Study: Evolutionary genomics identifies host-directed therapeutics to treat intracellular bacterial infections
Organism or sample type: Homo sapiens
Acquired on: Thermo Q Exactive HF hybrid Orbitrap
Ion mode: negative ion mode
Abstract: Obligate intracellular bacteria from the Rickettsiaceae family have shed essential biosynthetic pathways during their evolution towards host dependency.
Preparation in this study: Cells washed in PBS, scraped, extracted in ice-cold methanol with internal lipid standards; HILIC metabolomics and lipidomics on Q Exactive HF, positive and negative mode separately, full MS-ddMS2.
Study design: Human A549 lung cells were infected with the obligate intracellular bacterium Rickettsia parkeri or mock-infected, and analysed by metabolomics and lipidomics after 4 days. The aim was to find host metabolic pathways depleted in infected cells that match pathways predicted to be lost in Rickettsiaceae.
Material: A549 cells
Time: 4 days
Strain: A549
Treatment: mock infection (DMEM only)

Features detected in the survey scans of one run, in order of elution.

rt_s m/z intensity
306 91.0196 2.3e5
306 257.8192 1.2e5
306 255.8223 1.1e5
306 197.8078 1.1e5
307 162.8391 1.1e6
307 160.8420 1.1e6
307 187.8610 5.0e5
307 132.8678 4.1e5
307 189.8580 3.2e5
307 212.8814 3.0e5
307 134.8651 2.8e5
307 144.9673 1.3e5
307 136.8630 1.1e5
308 229.0484 2.4e5
308 214.8786 2.0e5
308 264.9209 1.5e5
308 187.9418 1.2e5
308 170.8707 1.1e5
308 239.0773 8.0e5
308 232.9390 5.1e5
308 162.0230 2.3e5
308 222.9102 2.1e5
308 171.9863 1.3e5
309 154.9961 3.5e5
309 281.0878 3.0e5
309 87.0240 2.8e5
311 280.1402 1.1e5
311 184.0745 3.1e5
311 279.1279 2.5e5
311 228.0823 1.0e5
312 524.3360 4.3e5
312 336.0390 1.7e5
313 253.1041 2.4e5
313 304.1014 1.5e5
313 126.9050 1.1e6
313 226.0852 3.0e5
313 608.3574 1.4e5
313 525.3393 1.3e5
313 241.1194 1.2e5
315 747.5667 6.3e5
